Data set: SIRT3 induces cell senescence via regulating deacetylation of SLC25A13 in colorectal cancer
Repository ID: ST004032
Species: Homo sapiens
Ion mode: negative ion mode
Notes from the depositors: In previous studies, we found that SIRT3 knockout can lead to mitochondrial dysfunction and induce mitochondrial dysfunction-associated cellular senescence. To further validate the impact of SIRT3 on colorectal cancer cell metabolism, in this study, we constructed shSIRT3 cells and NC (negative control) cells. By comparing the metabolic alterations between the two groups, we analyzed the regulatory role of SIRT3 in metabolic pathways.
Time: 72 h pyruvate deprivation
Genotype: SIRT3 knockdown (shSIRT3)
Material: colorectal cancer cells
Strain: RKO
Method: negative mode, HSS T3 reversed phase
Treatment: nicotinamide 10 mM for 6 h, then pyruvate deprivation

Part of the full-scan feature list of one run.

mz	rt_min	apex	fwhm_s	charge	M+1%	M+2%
132.8659	1.85	7.9e5	11	-	-	-
164.9552	1.85	4.9e5	35	-	-	-
96.8360	1.85	4.8e5	8	-	-	-
134.8631	1.85	3.6e5	26	-	-	-
112.0151	1.85	2.8e5	11	-	-	-
408.0045	1.85	2.6e5	17	-	-	-
136.8612	1.85	2.4e5	12	-	-	-
413.0221	1.85	2.4e5	14	-	-	-
256.9491	1.85	2.3e5	7	-	-	-
126.0051	1.85	2.0e5	9	-	-	-
430.0401	1.85	1.9e5	10	-	-	-
341.0375	1.87	5.3e5	17	-	-	-
204.0320	1.87	2.6e5	11	-	-	-
346.1241	1.87	1.9e5	10	-	-	-
146.0263	1.89	4.6e5	17	-	-	-
652.0918	1.89	3.6e5	12	-	-	-
193.8139	1.89	3.5e5	13	-	-	-
200.0548	1.89	2.8e5	12	-	-	-
405.9176	1.89	2.1e5	6	-	-	-
90.9904	1.89	2.0e5	7	-	-	-
407.9152	1.89	1.8e5	7	-	-	-
248.1127	1.90	3.4e5	24	-	-	-
374.1189	1.90	2.7e5	8	-	-	-
726.0292	1.90	2.4e5	17	-	-	-
303.0166	1.90	1.8e5	13	-	-	-
382.0326	1.90	1.7e5	14	-	-	-
630.1097	1.92	1.0e6	15	1	27	-
301.0195	1.92	4.6e5	14	-	-	-
422.9518	1.92	4.1e5	13	-	-	-
567.0956	1.92	3.7e5	10	-	-	-
292.0856	1.92	3.0e5	9	-	-	-
85.0276	1.92	1.9e5	13	-	-	-
180.9714	1.92	1.8e5	28	-	-	-
153.0287	1.93	1.1e6	17	-	-	-
426.0207	1.93	9.8e5	39	1	13	-
279.0378	1.93	2.5e5	15	-	-	-
306.0480	1.93	2.1e5	16	-	-	-
328.0391	1.93	1.8e5	7	-	-	-
311.0483	1.95	7.4e5	13	-	-	-
299.9178	1.95	2.2e5	29	-	-	-
387.9833	1.95	2.2e5	9	-	-	-
306.0568	1.97	1.5e6	18	-	-	-
333.0564	1.97	3.2e5	14	-	-	-
196.8927	1.97	2.7e5	13	-	-	-
164.0102	1.97	2.3e5	18	-	-	-
376.0457	1.97	2.2e5	15	-	-	-
125.0225	1.98	2.4e5	34	-	-	-
91.0018	2.00	1.5e6	44	-	-	-
613.1367	2.00	1.0e6	12	1	26	-
159.0644	2.00	5.7e5	146	-	-	-
166.0492	2.00	4.6e5	19	-	-	-
163.0230	2.00	2.4e5	25	-	-	-
147.0280	2.02	7.2e5	32	-	-	-
426.0341	2.02	5.5e5	22	-	-	-
364.0336	2.02	4.4e5	16	-	-	-
482.5296	2.02	2.2e5	7	-	-	-
257.0419	2.02	2.1e5	27	-	-	-
280.0850	2.02	1.8e5	12	-	-	-
391.0526	2.03	6.1e5	17	-	-	-
306.0898	2.03	4.4e5	9	-	-	-
386.0151	2.03	4.4e5	18	-	-	-
128.9576	2.03	3.6e5	44	-	-	-
215.0084	2.03	3.4e5	29	-	-	-
427.9814	2.03	2.6e5	17	-	-	-
80.9150	2.03	2.1e5	15	-	-	-
399.9673	2.03	1.9e5	11	-	-	-
396.9732	2.03	1.8e5	12	-	-	-
143.0442	2.03	1.8e5	11	-	-	-
101.0225	2.05	1.9e6	57	1	7	-
396.0441	2.05	5.2e5	21	-	-	-
344.0309	2.05	4.8e5	15	-	-	-
96.8357	2.05	4.3e5	6	-	-	-
288.0645	2.05	3.2e5	11	-	-	-
146.0229	2.05	2.5e5	11	-	-	-
121.0276	2.07	1.5e6	22	-	-	-
667.0763	2.07	8.7e5	8	1	22	43
336.0495	2.07	5.8e5	15	-	-	-
354.0599	2.07	5.2e5	12	-	-	-
304.0595	2.07	5.0e5	13	-	-	-
657.1216	2.07	3.8e5	7	-	-	-
689.0587	2.07	2.9e5	9	-	-	-
418.0521	2.07	2.8e5	14	-	-	-
396.0700	2.07	2.1e5	16	-	-	-
417.9522	2.07	2.0e5	19	-	-	-
383.9767	2.07	1.9e5	12	-	-	-
691.0559	2.07	1.8e5	10	-	-	-
404.9919	2.07	1.8e5	10	-	-	-
457.0995	2.07	1.8e5	14	-	-	-
635.1401	2.08	1.8e6	8	1	22	-
272.0877	2.08	1.3e6	14	1	17	-
404.0524	2.08	1.2e6	15	1	13	-
358.9866	2.08	1.2e6	16	-	-	-
395.9708	2.08	1.0e6	16	-	-	-
666.0689	2.08	9.3e5	8	-	-	-
404.0417	2.08	6.6e5	12	-	-	-
397.9683	2.08	5.8e5	15	-	-	-
447.0027	2.08	5.1e5	11	-	-	-
322.0701	2.08	4.5e5	9	-	-	-
363.9904	2.08	4.2e5	16	-	-	-
354.9923	2.08	3.7e5	14	-	-	-
